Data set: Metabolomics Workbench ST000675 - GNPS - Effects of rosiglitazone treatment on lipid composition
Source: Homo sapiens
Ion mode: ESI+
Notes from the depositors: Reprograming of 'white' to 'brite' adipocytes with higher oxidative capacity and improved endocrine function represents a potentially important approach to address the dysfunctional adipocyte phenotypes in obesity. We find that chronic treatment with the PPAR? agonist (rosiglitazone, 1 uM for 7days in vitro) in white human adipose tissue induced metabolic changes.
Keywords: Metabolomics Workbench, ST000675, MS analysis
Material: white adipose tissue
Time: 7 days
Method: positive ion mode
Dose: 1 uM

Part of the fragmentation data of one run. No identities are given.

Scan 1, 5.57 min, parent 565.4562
mz:565.458; relInt:999
mz:489.395; relInt:639
mz:59.063; relInt:170
mz:509.189; relInt:122
mz:429.358; relInt:74
mz:505.445; relInt:67
mz:165.088; relInt:38
mz:191.158; relInt:25
mz:177.088; relInt:20

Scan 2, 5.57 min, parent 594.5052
mz:469.366; relInt:999
mz:489.398; relInt:395
mz:88.113; relInt:318
mz:594.510; relInt:287
mz:429.378; relInt:117
mz:431.384; relInt:41
mz:451.340; relInt:31
mz:429.353; relInt:20

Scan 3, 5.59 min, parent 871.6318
mz:871.627; relInt:999
mz:88.113; relInt:180
mz:811.483; relInt:26
mz:88.077; relInt:7
mz:88.084; relInt:6

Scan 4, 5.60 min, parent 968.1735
mz:968.174; relInt:999
mz:959.676; relInt:184
mz:283.265; relInt:158
mz:309.281; relInt:129
mz:284.273; relInt:32
mz:959.177; relInt:30
mz:547.320; relInt:22
mz:177.112; relInt:13
mz:750.454; relInt:9
mz:503.307; relInt:7
mz:335.302; relInt:6

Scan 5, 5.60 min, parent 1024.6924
mz:1024.699; relInt:999
mz:309.276; relInt:129
mz:1006.667; relInt:120
mz:520.502; relInt:107
mz:1016.201; relInt:62
mz:1016.163; relInt:50
mz:538.518; relInt:15
mz:133.085; relInt:13
mz:682.556; relInt:10
mz:652.514; relInt:10
mz:502.494; relInt:9
mz:844.629; relInt:8
mz:702.282; relInt:7
mz:264.264; relInt:6
mz:591.446; relInt:6

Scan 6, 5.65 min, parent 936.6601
mz:936.655; relInt:999
mz:309.280; relInt:151
mz:928.142; relInt:83
mz:778.528; relInt:15
mz:892.536; relInt:14
mz:133.084; relInt:9
mz:905.507; relInt:8
mz:901.691; relInt:6

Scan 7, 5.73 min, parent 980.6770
mz:980.683; relInt:999
mz:309.279; relInt:138
mz:972.177; relInt:106
mz:595.428; relInt:19
mz:608.470; relInt:17
mz:728.534; relInt:16
mz:335.287; relInt:13
mz:977.539; relInt:11
mz:353.296; relInt:8
mz:977.489; relInt:8
mz:725.544; relInt:8
mz:283.178; relInt:7
mz:441.365; relInt:7
mz:133.084; relInt:7
mz:551.304; relInt:7
mz:551.396; relInt:6
mz:459.276; relInt:6
mz:859.573; relInt:5

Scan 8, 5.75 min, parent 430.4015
mz:385.348; relInt:999
mz:165.092; relInt:962
mz:166.095; relInt:329
mz:164.083; relInt:197
mz:205.124; relInt:167
mz:177.093; relInt:70
mz:163.110; relInt:69
mz:137.094; relInt:67
mz:191.107; relInt:66
mz:247.164; relInt:65
mz:206.124; relInt:62
mz:149.097; relInt:60
mz:412.370; relInt:57
mz:164.113; relInt:52
mz:413.342; relInt:50
mz:178.124; relInt:41
mz:290.219; relInt:40
mz:136.093; relInt:39
mz:402.331; relInt:39
mz:192.115; relInt:38
mz:119.085; relInt:37
mz:178.095; relInt:31
mz:367.336; relInt:30
mz:71.089; relInt:28
mz:371.261; relInt:27

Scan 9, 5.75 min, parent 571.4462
mz:571.452; relInt:999
mz:553.441; relInt:184
mz:145.100; relInt:112
mz:209.133; relInt:94
mz:157.104; relInt:93
mz:171.114; relInt:91
mz:177.172; relInt:81
mz:413.329; relInt:80
mz:183.118; relInt:79
mz:197.130; relInt:73
mz:185.138; relInt:71
mz:554.310; relInt:61
mz:223.146; relInt:59
mz:187.153; relInt:48
mz:149.135; relInt:43
mz:143.091; relInt:42
mz:223.160; relInt:39
mz:221.140; relInt:39
mz:123.120; relInt:39
mz:119.089; relInt:38
mz:211.142; relInt:38
mz:201.158; relInt:37
mz:147.119; relInt:37
mz:199.147; relInt:37
mz:413.316; relInt:35
mz:361.289; relInt:33
mz:269.226; relInt:29
mz:261.172; relInt:28

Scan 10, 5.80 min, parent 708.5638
mz:184.073; relInt:999
mz:185.077; relInt:270
mz:186.078; relInt:129
mz:88.114; relInt:84
mz:706.258; relInt:28

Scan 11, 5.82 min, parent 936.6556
mz:936.655; relInt:999
mz:309.280; relInt:209
mz:928.138; relInt:75
mz:883.719; relInt:26
mz:133.086; relInt:13
mz:919.631; relInt:12
mz:283.019; relInt:10
mz:353.312; relInt:10
mz:901.698; relInt:9
mz:874.441; relInt:9
mz:283.172; relInt:9
mz:676.528; relInt:8
mz:419.230; relInt:8
mz:608.475; relInt:8
mz:542.305; relInt:7
mz:892.478; relInt:7
mz:474.399; relInt:7
mz:177.109; relInt:6

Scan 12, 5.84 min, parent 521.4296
mz:445.364; relInt:999
mz:338.274; relInt:192
mz:307.303; relInt:157
mz:427.372; relInt:154
mz:59.064; relInt:149
mz:289.296; relInt:101
mz:289.274; relInt:76
mz:161.133; relInt:38

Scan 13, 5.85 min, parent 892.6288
mz:892.626; relInt:999
mz:309.277; relInt:267
mz:884.127; relInt:122
mz:615.529; relInt:69
mz:875.593; relInt:67
mz:754.532; relInt:29
mz:832.514; relInt:21
mz:387.300; relInt:17
mz:741.542; relInt:16
mz:463.260; relInt:15
mz:459.363; relInt:15
mz:578.509; relInt:14
mz:875.545; relInt:13
mz:861.478; relInt:13
mz:829.485; relInt:12
mz:287.149; relInt:12
mz:792.505; relInt:12
mz:375.215; relInt:11
mz:615.578; relInt:11
mz:601.516; relInt:11
mz:550.501; relInt:10
mz:547.327; relInt:10
mz:393.329; relInt:9
mz:389.303; relInt:9
mz:862.512; relInt:8
mz:371.224; relInt:8
mz:595.434; relInt:7
mz:728.412; relInt:6

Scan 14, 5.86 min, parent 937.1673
mz:937.160; relInt:999
mz:309.278; relInt:205
mz:654.540; relInt:146
mz:906.014; relInt:86
mz:906.445; relInt:64
mz:573.483; relInt:51
mz:283.020; relInt:48
mz:926.946; relInt:43
mz:177.112; relInt:38
mz:309.258; relInt:38
mz:876.501; relInt:21
mz:310.287; relInt:21
mz:310.264; relInt:13

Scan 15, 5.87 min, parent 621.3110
mz:621.312; relInt:999
mz:509.185; relInt:242
mz:335.176; relInt:112
mz:565.259; relInt:95
mz:279.113; relInt:85
mz:223.053; relInt:76
mz:565.231; relInt:73
mz:271.203; relInt:50
mz:453.121; relInt:43
mz:241.199; relInt:24
mz:453.107; relInt:22
mz:241.063; relInt:8

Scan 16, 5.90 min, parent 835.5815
mz:734.571; relInt:999
mz:184.070; relInt:969
mz:734.546; relInt:728
mz:818.561; relInt:615
mz:650.535; relInt:548
mz:283.267; relInt:543
mz:827.061; relInt:464
mz:643.524; relInt:409
mz:184.081; relInt:365
mz:185.075; relInt:292
mz:283.249; relInt:272
mz:262.038; relInt:261
mz:575.498; relInt:258
mz:605.577; relInt:198
mz:208.001; relInt:155
mz:804.475; relInt:152
mz:605.545; relInt:132
mz:309.280; relInt:95
mz:207.988; relInt:78

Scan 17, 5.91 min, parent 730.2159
mz:184.073; relInt:999
mz:124.998; relInt:62
mz:86.096; relInt:31
mz:727.569; relInt:31
mz:185.081; relInt:30
mz:668.496; relInt:23

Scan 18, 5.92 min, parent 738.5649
mz:738.560; relInt:999
mz:597.489; relInt:160
mz:549.489; relInt:121
mz:555.484; relInt:48
mz:679.508; relInt:21
mz:423.237; relInt:18
mz:679.466; relInt:17
mz:476.297; relInt:13
mz:555.510; relInt:13
mz:736.195; relInt:12
mz:313.276; relInt:11
mz:482.303; relInt:11
mz:478.314; relInt:7
mz:478.357; relInt:7
mz:476.321; relInt:7
mz:423.272; relInt:6
mz:703.560; relInt:6
mz:185.077; relInt:5

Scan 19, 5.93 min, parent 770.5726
mz:711.433; relInt:999
mz:184.073; relInt:886
mz:162.954; relInt:83
mz:754.541; relInt:67

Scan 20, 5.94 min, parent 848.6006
mz:848.600; relInt:999
mz:309.279; relInt:358
mz:840.092; relInt:177
mz:733.547; relInt:75
mz:549.480; relInt:41
mz:733.575; relInt:41
mz:788.476; relInt:36
mz:831.615; relInt:24
mz:283.256; relInt:19
mz:300.021; relInt:18
mz:753.409; relInt:15
mz:575.503; relInt:13
mz:243.125; relInt:13
mz:813.629; relInt:12
mz:89.056; relInt:12
mz:353.294; relInt:12
mz:87.047; relInt:12
mz:603.546; relInt:10
mz:133.083; relInt:10
mz:375.208; relInt:8
mz:335.294; relInt:8
mz:331.185; relInt:8

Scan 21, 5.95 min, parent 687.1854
mz:355.072; relInt:999
mz:356.070; relInt:979
mz:687.180; relInt:940
mz:429.091; relInt:429
mz:281.050; relInt:396
mz:282.052; relInt:360
mz:371.109; relInt:274
mz:207.032; relInt:222
mz:372.102; relInt:215
mz:430.088; relInt:213
mz:224.052; relInt:205
mz:267.003; relInt:196
mz:298.079; relInt:148
mz:297.081; relInt:133
mz:371.092; relInt:132
mz:342.015; relInt:127
mz:372.087; relInt:99
mz:208.039; relInt:99
mz:208.029; relInt:74
mz:373.091; relInt:66
mz:223.053; relInt:51
mz:430.106; relInt:36

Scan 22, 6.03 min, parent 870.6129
mz:870.614; relInt:999
mz:783.563; relInt:718
mz:309.279; relInt:217
mz:782.581; relInt:183
mz:783.600; relInt:178
mz:184.076; relInt:98
mz:811.450; relInt:75
mz:853.489; relInt:62
mz:597.486; relInt:52
mz:862.105; relInt:47

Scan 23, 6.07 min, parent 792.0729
mz:783.576; relInt:999
mz:184.072; relInt:898
mz:782.569; relInt:814
mz:783.548; relInt:482
mz:606.548; relInt:464
mz:784.578; relInt:443
mz:606.527; relInt:394
mz:606.569; relInt:280
mz:603.539; relInt:253
mz:309.278; relInt:250
mz:605.554; relInt:236
mz:604.548; relInt:188
mz:370.355; relInt:185
mz:758.582; relInt:176
mz:185.072; relInt:164
mz:782.606; relInt:149
mz:780.566; relInt:149
mz:369.355; relInt:123
mz:733.544; relInt:115
mz:721.487; relInt:114
mz:650.534; relInt:109
mz:404.395; relInt:107
mz:604.512; relInt:105
mz:310.283; relInt:94
mz:283.263; relInt:90
mz:758.547; relInt:88
mz:784.551; relInt:60
mz:603.523; relInt:57

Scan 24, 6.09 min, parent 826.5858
mz:826.580; relInt:999
mz:627.531; relInt:324
mz:309.280; relInt:304
mz:818.069; relInt:153
mz:641.557; relInt:75
mz:641.515; relInt:40
mz:739.458; relInt:26
mz:184.070; relInt:23
mz:341.314; relInt:19
mz:551.385; relInt:18
mz:641.534; relInt:13
mz:823.982; relInt:11
mz:809.534; relInt:11
mz:739.428; relInt:10
mz:310.276; relInt:10
mz:509.371; relInt:9
mz:203.178; relInt:8
mz:455.212; relInt:8
mz:341.302; relInt:7

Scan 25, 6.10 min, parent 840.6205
mz:782.569; relInt:999
mz:655.562; relInt:159
mz:184.073; relInt:137
mz:654.553; relInt:36

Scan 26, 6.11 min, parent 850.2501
mz:850.255; relInt:999
mz:355.074; relInt:275
mz:371.102; relInt:226
mz:429.089; relInt:147
mz:815.218; relInt:138
mz:445.117; relInt:129
mz:281.049; relInt:111
mz:341.019; relInt:105
mz:832.730; relInt:58
mz:832.761; relInt:53
mz:266.997; relInt:48
mz:832.701; relInt:46
mz:416.355; relInt:45
mz:417.373; relInt:41
mz:297.083; relInt:26
mz:503.117; relInt:20
mz:223.064; relInt:19
mz:221.081; relInt:18
mz:445.141; relInt:17
mz:207.024; relInt:16
mz:762.554; relInt:14
mz:309.278; relInt:13
mz:149.043; relInt:9
mz:310.290; relInt:9
mz:519.144; relInt:8
mz:503.093; relInt:6
mz:133.089; relInt:6
mz:223.079; relInt:6

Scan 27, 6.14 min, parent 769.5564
mz:758.567; relInt:999
mz:184.073; relInt:317
mz:597.483; relInt:156
mz:600.513; relInt:76
mz:710.485; relInt:73
mz:721.445; relInt:65
mz:721.485; relInt:63
mz:586.473; relInt:62
mz:575.497; relInt:62
mz:502.332; relInt:62
mz:759.583; relInt:47
mz:751.527; relInt:38
mz:628.521; relInt:34
mz:710.511; relInt:27
mz:597.511; relInt:25
mz:309.264; relInt:24

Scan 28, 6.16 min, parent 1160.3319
mz:780.558; relInt:999
mz:1160.321; relInt:963
mz:781.561; relInt:872
mz:758.588; relInt:376
mz:758.556; relInt:322
mz:782.571; relInt:273
mz:780.525; relInt:163
mz:721.457; relInt:105
mz:598.505; relInt:48
mz:184.073; relInt:26

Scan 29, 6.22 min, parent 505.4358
mz:505.433; relInt:999
mz:59.063; relInt:477
mz:429.367; relInt:108
mz:429.375; relInt:82
mz:403.355; relInt:60
mz:487.424; relInt:20
mz:165.101; relInt:17

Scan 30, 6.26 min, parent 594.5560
mz:594.553; relInt:999
mz:577.466; relInt:149
mz:59.066; relInt:102
mz:576.487; relInt:99
mz:59.061; relInt:52
mz:577.432; relInt:50
